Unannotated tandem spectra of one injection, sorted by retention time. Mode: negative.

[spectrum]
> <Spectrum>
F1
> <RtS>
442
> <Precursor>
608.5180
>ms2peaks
78.958 <55> | 158.924 <35> | 272.955 <40> | 282.036 <65> | 283.040 <35> | 323.031 <40> | 324.032 <32> | 325.029 <35> | 362.007 <59> | 363.008 <35> |
364.007 <27> | 384.981 <100> | 385.982 <99> | 386.985 <72> | 387.981 <39> | 402.983 <44> | 403.996 <46> | 404.997 <43>

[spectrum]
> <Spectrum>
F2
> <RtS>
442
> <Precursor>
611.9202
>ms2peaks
96.972 <9> | 272.952 <12> | 282.032 <9> | 284.039 <15> | 302.048 <9> | 323.033 <12> | 361.986 <9> | 363.000 <12> | 364.012 <20> | 384.973 <12> |
385.977 <15> | 386.982 <12> | 387.992 <9> | 402.983 <9> | 403.994 <12> | 607.081 <87> | 608.079 <60> | 609.077 <100>

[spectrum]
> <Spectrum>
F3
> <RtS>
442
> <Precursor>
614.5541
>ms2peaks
161.035 <14> | 176.937 <14> | 290.960 <14> | 290.981 <14> | 323.026 <28> | 384.973 <14> | 387.002 <14> | 402.972 <14> | 411.980 <14> | 528.092 <14> |
535.028 <14> | 607.078 <55> | 608.055 <14> | 608.082 <28> | 609.074 <100> | 612.077 <28>

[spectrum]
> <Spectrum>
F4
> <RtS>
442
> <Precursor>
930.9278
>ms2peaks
158.925 <3> | 384.978 <4> | 402.994 <24> | 403.991 <4> | 404.997 <9> | 526.099 <3> | 606.078 <21> | 606.881 <20> | 607.081 <4> | 709.016 <3> |
809.140 <100> | 810.132 <7> | 810.188 <3>

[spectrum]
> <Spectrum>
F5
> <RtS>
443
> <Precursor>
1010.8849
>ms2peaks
402.992 <15> | 403.988 <4> | 606.067 <63> | 607.078 <100> | 608.089 <4> | 806.991 <4> | 807.994 <11> | 809.168 <6> | 1010.870 <3>

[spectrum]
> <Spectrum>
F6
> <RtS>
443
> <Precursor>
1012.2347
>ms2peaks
402.994 <17> | 403.996 <4> | 404.997 <2> | 606.074 <60> | 607.078 <54> | 608.075 <66> | 609.084 <5> | 807.019 <2> | 807.990 <3> | 808.989 <9> |
809.140 <8> | 809.176 <5> | 810.004 <2> | 1012.224 <100>

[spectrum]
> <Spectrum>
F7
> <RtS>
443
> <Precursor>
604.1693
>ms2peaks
78.959 <9> | 96.968 <9> | 111.018 <6> | 138.000 <6> | 158.927 <27> | 176.935 <6> | 211.000 <11> | 272.957 <9> | 280.022 <9> | 282.036 <14> |
298.032 <9> | 305.013 <9> | 323.026 <100> | 380.010 <93> | 384.989 <61> | 402.992 <53> | 403.988 <9> | 535.022 <14>

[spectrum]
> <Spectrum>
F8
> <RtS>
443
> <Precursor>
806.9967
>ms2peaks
402.992 <100> | 482.960 <3> | 806.991 <2>

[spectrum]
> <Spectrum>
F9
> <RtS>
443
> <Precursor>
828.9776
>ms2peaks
384.978 <3> | 402.994 <31> | 403.996 <3> | 404.988 <7> | 504.935 <23> | 526.124 <4> | 606.067 <16> | 809.156 <100> | 810.156 <6> | 828.965 <4>

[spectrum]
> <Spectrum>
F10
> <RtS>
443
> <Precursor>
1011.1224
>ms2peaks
402.992 <8> | 403.999 <4> | 606.067 <47> | 607.071 <100> | 608.079 <8> | 806.979 <4> | 808.002 <8> | 809.148 <6>

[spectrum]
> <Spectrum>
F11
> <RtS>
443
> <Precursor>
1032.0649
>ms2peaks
110.986 <2> | 402.994 <15> | 403.994 <2> | 504.951 <9> | 606.074 <82> | 607.068 <23> | 608.089 <2> | 708.033 <44> | 708.848 <5> | 709.009 <2> |
807.990 <2> | 809.172 <2> | 828.990 <27> | 829.924 <2> | 829.965 <4> | 1011.058 <2> | 1012.251 <4> | 1032.053 <100>

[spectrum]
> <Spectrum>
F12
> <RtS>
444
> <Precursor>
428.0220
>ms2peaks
78.961 <42> | 96.972 <28> | 110.039 <10> | 122.990 <6> | 134.044 <2> | 138.979 <2> | 150.980 <3> | 158.927 <3> | 163.044 <2> | 174.983 <2> |
184.939 <5> | 192.983 <6> | 272.948 <3> | 304.032 <100> | 305.042 <3> | 346.069 <5> | 383.998 <5> | 428.020 <27>

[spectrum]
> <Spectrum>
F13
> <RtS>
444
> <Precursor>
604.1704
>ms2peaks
78.961 <10> | 96.968 <3> | 111.018 <4> | 158.922 <45> | 176.933 <5> | 262.014 <4> | 264.024 <5> | 272.953 <10> | 280.020 <4> | 282.037 <34> |
304.035 <5> | 305.010 <5> | 359.987 <6> | 362.013 <6> | 380.013 <100> | 381.024 <6> | 384.987 <45> | 402.998 <63>

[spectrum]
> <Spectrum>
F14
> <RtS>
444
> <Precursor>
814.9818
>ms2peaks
78.956 <2> | 96.967 <2> | 111.018 <2> | 282.039 <3> | 305.018 <3> | 378.918 <3> | 380.016 <9> | 381.019 <3> | 384.984 <5> | 402.998 <19> |
403.991 <3> | 490.939 <66> | 491.951 <3> | 604.022 <3> | 604.056 <12> | 716.997 <5> | 735.015 <3> | 814.975 <100>

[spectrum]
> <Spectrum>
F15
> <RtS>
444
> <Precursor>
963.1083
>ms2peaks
384.976 <14> | 402.989 <14> | 490.945 <21> | 606.075 <37> | 607.065 <21> | 607.085 <14> | 628.050 <21> | 629.061 <14> | 634.079 <100> | 657.113 <14> |
756.035 <14> | 814.943 <14> | 814.975 <21> | 960.034 <14> | 960.086 <14>

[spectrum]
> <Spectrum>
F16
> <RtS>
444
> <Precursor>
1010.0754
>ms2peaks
402.992 <8> | 606.075 <100> | 607.075 <4> | 607.096 <2> | 806.988 <9> | 963.115 <2> | 1010.063 <9>

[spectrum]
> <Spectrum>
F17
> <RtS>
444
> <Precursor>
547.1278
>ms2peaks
78.959 <6> | 96.971 <3> | 122.985 <3> | 158.927 <2> | 211.000 <4> | 272.960 <3> | 290.965 <2> | 304.037 <23> | 323.026 <64> | 336.055 <4> |
384.000 <5> | 384.987 <13> | 402.981 <8> | 416.026 <3> | 428.028 <100> | 429.026 <2> | 487.111 <4> | 535.032 <9>

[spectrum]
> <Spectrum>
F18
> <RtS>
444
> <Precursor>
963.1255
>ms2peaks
210.992 <9> | 300.042 <9> | 384.970 <13> | 385.006 <9> | 402.983 <9> | 414.065 <9> | 526.102 <13> | 535.026 <13> | 606.058 <22> | 607.082 <9> |
616.068 <13> | 628.043 <18> | 629.054 <9> | 634.072 <100> | 635.045 <9> | 738.119 <62> | 828.072 <13> | 960.095 <13>

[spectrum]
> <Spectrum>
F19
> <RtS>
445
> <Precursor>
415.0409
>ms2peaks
59.012 <4> | 78.961 <100> | 96.967 <4> | 110.987 <4> | 152.998 <9> | 170.999 <9> | 171.010 <22> | 172.932 <4> | 191.015 <4> | 210.998 <4> |
243.027 <82> | 284.968 <9> | 284.989 <18> | 302.989 <22> | 303.019 <4> | 364.933 <9> | 364.944 <9> | 378.964 <55>

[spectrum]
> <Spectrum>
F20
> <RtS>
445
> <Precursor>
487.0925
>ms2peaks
78.956 <17> | 96.968 <19> | 110.036 <8> | 110.986 <12> | 122.984 <8> | 134.047 <3> | 150.980 <3> | 181.059 <5> | 192.989 <9> | 243.027 <74> |
272.950 <5> | 304.027 <100> | 305.035 <5> | 322.039 <5> | 336.065 <35> | 383.992 <6> | 416.015 <5> | 428.028 <53>

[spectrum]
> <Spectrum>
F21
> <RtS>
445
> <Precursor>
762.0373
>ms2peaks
254.946 <3> | 254.962 <2> | 322.930 <3> | 328.041 <2> | 401.997 <2> | 408.000 <3> | 415.949 <2> | 522.036 <6> | 535.006 <2> | 540.941 <2> |
607.027 <6> | 607.051 <3> | 628.039 <17> | 650.040 <39> | 729.984 <14> | 730.006 <23> | 730.033 <3> | 762.028 <100>

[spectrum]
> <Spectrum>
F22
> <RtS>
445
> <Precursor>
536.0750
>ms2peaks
78.958 <11> | 96.969 <6> | 211.002 <9> | 212.002 <4> | 281.025 <4> | 290.970 <5> | 323.026 <47> | 324.029 <100> | 325.034 <5> | 384.979 <6> |
385.991 <8> | 403.997 <4>

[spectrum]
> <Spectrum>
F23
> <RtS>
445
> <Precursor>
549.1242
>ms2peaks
78.956 <12> | 96.974 <14> | 134.047 <7> | 138.980 <5> | 150.980 <5> | 210.998 <7> | 211.010 <5> | 282.051 <5> | 323.026 <51> | 324.022 <100> |
325.027 <9> | 346.050 <64> | 385.986 <9> | 428.025 <15> | 430.025 <9> | 462.094 <7> | 536.024 <23> | 536.066 <7>

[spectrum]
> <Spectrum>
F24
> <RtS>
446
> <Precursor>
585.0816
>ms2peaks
78.957 <14> | 96.957 <7> | 96.974 <7> | 158.924 <34> | 171.978 <14> | 176.935 <18> | 251.944 <11> | 282.032 <32> | 284.008 <11> | 320.964 <11> |
362.005 <32> | 362.026 <11> | 380.018 <100> | 428.037 <11> | 441.995 <14> | 442.028 <14> | 473.029 <11> | 549.139 <18>

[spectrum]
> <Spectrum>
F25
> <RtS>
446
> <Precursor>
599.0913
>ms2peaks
78.958 <24> | 96.967 <4> | 110.987 <55> | 229.991 <4> | 281.068 <4> | 304.030 <8> | 322.042 <8> | 336.060 <8> | 346.050 <12> | 380.010 <8> |
384.003 <8> | 416.029 <8> | 428.017 <100> | 429.023 <8> | 473.081 <75> | 479.164 <8> | 487.105 <12> | 599.094 <30>

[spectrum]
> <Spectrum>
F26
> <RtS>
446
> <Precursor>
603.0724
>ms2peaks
78.961 <2> | 96.968 <3> | 158.924 <28> | 176.933 <4> | 282.032 <29> | 343.994 <2> | 362.000 <9> | 380.016 <100> | 381.982 <7> | 384.981 <4> |
399.988 <2> | 403.000 <10> | 603.073 <46>

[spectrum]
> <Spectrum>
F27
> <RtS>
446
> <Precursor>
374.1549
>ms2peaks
78.961 <64> | 96.002 <5> | 96.968 <10> | 114.999 <5> | 116.073 <25> | 128.036 <100> | 138.051 <5> | 138.980 <5> | 150.983 <5> | 151.084 <5> |
152.995 <10> | 154.001 <5> | 166.085 <5> | 171.008 <10> | 183.119 <10> | 195.068 <5> | 227.100 <10> | 259.127 <10>

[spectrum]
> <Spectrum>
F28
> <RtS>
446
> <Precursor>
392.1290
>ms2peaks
71.012 <40> | 78.958 <40> | 84.044 <20> | 88.031 <20> | 89.025 <20> | 97.040 <60> | 112.056 <20> | 115.000 <40> | 118.049 <20> | 127.053 <40> |
128.033 <80> | 132.026 <60> | 139.045 <20> | 156.078 <100> | 157.055 <60> | 254.069 <40> | 254.098 <40> | 272.085 <60>

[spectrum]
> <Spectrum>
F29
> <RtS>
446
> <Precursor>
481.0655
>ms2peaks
78.958 <18> | 100.005 <11> | 111.021 <100> | 134.050 <35> | 143.043 <11> | 158.922 <45> | 160.006 <11> | 165.063 <15> | 174.980 <11> | 177.038 <15> |
209.049 <11> | 210.998 <11> | 225.055 <36> | 253.047 <96> | 271.052 <18> | 272.953 <15> | 305.040 <15> | 347.047 <15>

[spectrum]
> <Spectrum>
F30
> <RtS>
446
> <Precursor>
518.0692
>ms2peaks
78.958 <27> | 96.968 <8> | 96.978 <4> | 111.023 <6> | 134.054 <4> | 165.070 <4> | 211.000 <8> | 253.040 <6> | 271.055 <4> | 346.053 <100> |
347.057 <6> | 388.000 <8> | 406.004 <10> | 406.030 <10> | 481.979 <6>

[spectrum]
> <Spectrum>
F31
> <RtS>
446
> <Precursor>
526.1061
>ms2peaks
78.963 <4> | 96.968 <3> | 111.020 <4> | 192.989 <2> | 211.004 <3> | 229.006 <4> | 282.041 <5> | 300.051 <8> | 323.023 <7> | 323.044 <3> |
342.057 <2> | 346.048 <5> | 354.061 <2> | 406.013 <2> | 414.079 <8> | 483.097 <10> | 524.444 <2> | 526.105 <100>

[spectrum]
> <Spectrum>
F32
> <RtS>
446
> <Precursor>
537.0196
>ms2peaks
78.961 <9> | 96.971 <7> | 98.972 <5> | 158.926 <5> | 211.002 <11> | 213.007 <5> | 272.960 <5> | 280.023 <5> | 292.965 <5> | 322.017 <5> |
323.023 <89> | 324.027 <29> | 325.029 <100> | 346.045 <5> | 346.066 <5> | 386.991 <9> | 387.010 <9> | 526.112 <23>

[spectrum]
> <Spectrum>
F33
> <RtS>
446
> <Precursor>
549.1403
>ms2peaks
78.959 <16> | 134.050 <3> | 192.979 <2> | 211.002 <3> | 282.029 <3> | 285.072 <2> | 300.047 <3> | 323.013 <3> | 323.028 <8> | 324.024 <3> |
324.044 <3> | 325.029 <5> | 346.058 <23> | 428.031 <3> | 430.025 <3> | 430.042 <3> | 526.105 <3> | 549.142 <100>

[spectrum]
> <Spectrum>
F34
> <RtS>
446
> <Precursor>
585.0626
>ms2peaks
78.962 <16> | 96.968 <16> | 158.922 <36> | 171.987 <29> | 176.933 <16> | 176.942 <11> | 251.939 <11> | 251.953 <11> | 282.041 <44> | 361.997 <31> |
380.015 <100> | 442.001 <27> | 442.010 <16> | 473.050 <16> | 549.105 <16> | 549.129 <72> | 549.168 <16> | 585.069 <49>

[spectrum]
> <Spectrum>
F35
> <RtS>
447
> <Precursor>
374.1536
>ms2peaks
62.966 <3> | 78.958 <100> | 96.971 <22> | 116.074 <3> | 127.051 <3> | 128.033 <34> | 132.029 <4> | 134.047 <19> | 138.980 <4> | 150.980 <7> |
152.995 <5> | 171.004 <5> | 183.109 <5> | 192.993 <5> | 211.000 <4> | 227.111 <3> | 240.133 <4> | 346.058 <9>

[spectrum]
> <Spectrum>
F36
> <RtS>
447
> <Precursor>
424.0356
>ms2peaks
78.959 <100> | 128.038 <6> | 134.049 <4> | 143.045 <4> | 152.035 <6> | 165.069 <4> | 170.043 <6> | 179.048 <4> | 181.067 <4> | 191.040 <4> |
196.033 <6> | 209.057 <4> | 225.053 <15> | 253.047 <9> | 271.048 <4> | 387.981 <6> | 388.012 <26> | 406.018 <18>

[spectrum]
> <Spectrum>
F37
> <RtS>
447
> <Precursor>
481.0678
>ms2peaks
78.959 <18> | 111.020 <25> | 134.045 <11> | 143.048 <18> | 160.008 <15> | 177.038 <11> | 181.063 <15> | 183.073 <11> | 196.021 <11> | 209.047 <15> |
215.069 <11> | 225.053 <43> | 243.033 <11> | 253.047 <100> | 271.059 <43> | 287.038 <11> | 303.028 <15> | 347.060 <18>

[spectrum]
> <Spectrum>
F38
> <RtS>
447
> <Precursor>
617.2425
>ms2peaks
322.039 <9> | 337.148 <10> | 338.131 <4> | 346.063 <1> | 356.142 <1> | 373.171 <8> | 409.167 <2> | 453.164 <10> | 454.163 <1> | 466.190 <1> |
471.157 <1> | 483.217 <2> | 484.190 <7> | 502.211 <13> | 581.221 <4> | 599.227 <43> | 600.246 <3> | 617.244 <100>

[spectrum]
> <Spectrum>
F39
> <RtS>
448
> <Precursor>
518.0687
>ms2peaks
78.959 <10> | 87.006 <4> | 96.971 <5> | 290.078 <5> | 346.047 <100> | 347.057 <3> | 388.011 <5> | 406.035 <4> | 481.994 <5>

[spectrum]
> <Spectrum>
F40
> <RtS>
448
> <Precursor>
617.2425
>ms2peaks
322.039 <46> | 323.053 <1> | 337.142 <9> | 338.131 <5> | 373.168 <4> | 391.165 <1> | 409.170 <1> | 453.154 <12> | 483.226 <1> | 484.199 <9> |
485.214 <1> | 502.214 <10> | 569.206 <1> | 581.210 <4> | 599.227 <49> | 600.235 <6> | 617.236 <100>

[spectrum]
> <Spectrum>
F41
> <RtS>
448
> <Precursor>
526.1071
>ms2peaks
78.958 <8> | 96.968 <3> | 111.020 <3> | 134.049 <2> | 142.053 <2> | 150.980 <1> | 171.006 <54> | 172.005 <1> | 210.998 <3> | 229.010 <4> |
290.090 <3> | 300.039 <3> | 323.038 <4> | 350.100 <2> | 414.073 <2> | 414.090 <4> | 483.093 <6> | 526.102 <100>

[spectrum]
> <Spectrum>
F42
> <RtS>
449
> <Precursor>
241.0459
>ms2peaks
59.016 <28> | 66.025 <14> | 66.037 <42> | 68.046 <14> | 78.958 <82> | 87.010 <14> | 96.968 <28> | 97.037 <14> | 111.005 <14> | 123.063 <100> |
125.036 <42> | 138.043 <14> | 153.068 <42>

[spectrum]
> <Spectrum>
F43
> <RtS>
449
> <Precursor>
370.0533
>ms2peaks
78.957 <100> | 96.968 <22> | 138.982 <3> | 322.047 <3> | 370.056 <48>

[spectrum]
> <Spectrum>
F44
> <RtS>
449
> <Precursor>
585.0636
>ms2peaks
78.959 <18> | 96.969 <7> | 158.927 <38> | 171.985 <23> | 176.942 <15> | 243.029 <50> | 246.022 <10> | 251.944 <7> | 260.955 <10> | 264.024 <7> |
282.041 <44> | 284.008 <12> | 300.039 <7> | 323.031 <7> | 344.001 <7> | 362.002 <60> | 380.013 <100> | 585.072 <49>

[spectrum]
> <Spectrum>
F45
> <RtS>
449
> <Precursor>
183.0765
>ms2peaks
79.021 <100>

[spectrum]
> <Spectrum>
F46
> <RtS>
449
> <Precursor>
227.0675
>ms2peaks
59.011 <10> | 74.023 <10> | 78.958 <100> | 96.971 <19>

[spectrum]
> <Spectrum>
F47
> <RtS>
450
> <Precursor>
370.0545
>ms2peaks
78.958 <100> | 96.971 <14> | 370.053 <67>

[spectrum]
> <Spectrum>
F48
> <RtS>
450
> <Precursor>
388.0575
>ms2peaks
58.033 <3> | 59.013 <3> | 71.012 <3> | 78.959 <30> | 79.953 <3> | 83.014 <3> | 87.010 <25> | 95.974 <3> | 96.960 <100> | 98.937 <3> |
102.059 <3> | 108.045 <3> | 126.061 <8> | 128.032 <5> | 142.047 <5> | 154.053 <5> | 290.083 <20> | 370.061 <18>

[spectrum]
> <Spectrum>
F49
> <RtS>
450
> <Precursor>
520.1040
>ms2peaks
78.958 <22> | 87.011 <4> | 96.968 <59> | 138.975 <11> | 138.987 <5> | 192.991 <4> | 211.002 <52> | 229.012 <100> | 230.019 <4> | 290.090 <4> |
346.055 <5> | 348.053 <5> | 370.061 <4>

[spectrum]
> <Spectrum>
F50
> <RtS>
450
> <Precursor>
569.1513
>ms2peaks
78.958 <15> | 96.971 <7> | 138.984 <2> | 192.985 <3> | 211.000 <2> | 227.068 <2> | 243.027 <52> | 244.020 <2> | 279.045 <5> | 322.042 <30> |
323.013 <3> | 323.041 <5> | 324.024 <2> | 325.024 <2> | 344.074 <3> | 348.039 <7> | 348.058 <7> | 569.146 <100>

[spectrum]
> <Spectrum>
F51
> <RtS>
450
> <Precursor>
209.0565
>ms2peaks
59.011 <13> | 59.015 <27> | 78.961 <100> | 96.969 <54> | 176.882 <13>

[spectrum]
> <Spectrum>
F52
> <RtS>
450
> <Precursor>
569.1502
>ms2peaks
78.958 <3> | 96.968 <3> | 210.998 <2> | 241.007 <5> | 320.981 <3> | 322.036 <7> | 323.023 <100> | 324.034 <3> | 384.984 <4> | 565.044 <25> |
569.146 <33>

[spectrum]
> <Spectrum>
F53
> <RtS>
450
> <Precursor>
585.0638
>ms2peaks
78.957 <10> | 96.969 <4> | 158.922 <17> | 171.981 <13> | 176.935 <16> | 251.950 <7> | 260.953 <3> | 264.031 <6> | 282.034 <24> | 284.005 <10> |
323.036 <7> | 362.004 <39> | 363.972 <8> | 380.010 <100> | 473.035 <4> | 542.052 <10> | 565.040 <5> | 585.058 <42>

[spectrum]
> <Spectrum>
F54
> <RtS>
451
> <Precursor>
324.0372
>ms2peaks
59.012 <5> | 74.027 <13> | 78.958 <100> | 80.962 <10> | 96.968 <35> | 100.002 <5> | 108.042 <10> | 111.018 <5> | 111.052 <5> | 123.058 <10> |
128.073 <8> | 139.085 <41> | 153.064 <13> | 165.067 <59> | 171.080 <13> | 183.077 <17> | 209.053 <8> | 241.046 <10>

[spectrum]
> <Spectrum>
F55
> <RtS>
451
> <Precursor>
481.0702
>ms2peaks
78.958 <79> | 96.968 <31> | 111.014 <31> | 111.024 <31> | 143.045 <31> | 160.004 <47> | 165.065 <31> | 178.015 <31> | 188.956 <31> | 196.031 <31> |
197.055 <31> | 209.059 <47> | 225.051 <47> | 241.035 <31> | 253.044 <100> | 271.054 <47> | 305.044 <47> | 444.936 <47>

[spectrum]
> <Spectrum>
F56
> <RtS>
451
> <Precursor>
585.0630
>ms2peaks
78.957 <3> | 158.924 <7> | 171.978 <4> | 176.935 <3> | 241.005 <6> | 282.039 <7> | 284.010 <2> | 320.976 <2> | 323.026 <100> | 362.004 <6> |
380.010 <21> | 384.978 <6> | 402.989 <2> | 565.044 <22> | 585.071 <9>

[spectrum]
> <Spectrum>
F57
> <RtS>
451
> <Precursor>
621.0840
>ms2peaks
78.957 <3> | 282.036 <11> | 322.042 <100> | 323.048 <4> | 380.015 <47> | 603.086 <4> | 604.052 <10> | 621.086 <6>

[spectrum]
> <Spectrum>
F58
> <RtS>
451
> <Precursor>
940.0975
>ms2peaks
158.927 <1> | 176.937 <1> | 282.039 <1> | 300.049 <1> | 322.042 <6> | 380.012 <6> | 384.973 <1> | 603.068 <1> | 604.038 <1> | 611.031 <7> |
621.051 <1> | 621.082 <1> | 622.067 <1> | 634.078 <1> | 672.998 <1> | 805.037 <1> | 922.098 <1> | 940.089 <100>

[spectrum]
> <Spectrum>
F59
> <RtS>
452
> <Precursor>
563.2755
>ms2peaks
78.958 <24> | 96.968 <58> | 111.020 <11> | 148.963 <8> | 158.924 <32> | 176.937 <8> | 208.980 <11> | 220.990 <8> | 238.998 <19> | 241.007 <15> |
272.957 <15> | 272.973 <11> | 273.038 <8> | 305.020 <19> | 323.031 <100> | 384.984 <59> | 385.988 <19> | 402.995 <58>

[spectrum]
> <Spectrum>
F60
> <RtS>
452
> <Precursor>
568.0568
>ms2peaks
78.959 <7> | 80.961 <3> | 96.969 <7> | 98.975 <4> | 158.924 <3> | 211.002 <3> | 242.018 <4> | 243.016 <6> | 321.984 <4> | 323.028 <49> |
324.032 <79> | 325.034 <56> | 326.036 <83> | 384.973 <6> | 386.988 <7> | 387.998 <7> | 563.025 <4> | 568.054 <100>

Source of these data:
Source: Homo sapiens
Instrument: ABI Sciex 6600 TripleTOF
Study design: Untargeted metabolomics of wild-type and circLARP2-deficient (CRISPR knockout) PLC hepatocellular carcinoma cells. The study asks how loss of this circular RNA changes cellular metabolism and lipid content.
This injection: genotype: wild type; strain: PLC/PRF/5 (PLC) hepatocellular carcinoma cell line; material: Cultured cells; chromatography: HILIC; ACQUITY UPLC BEH Amide (100 x 2.1mm,1.7um)
Data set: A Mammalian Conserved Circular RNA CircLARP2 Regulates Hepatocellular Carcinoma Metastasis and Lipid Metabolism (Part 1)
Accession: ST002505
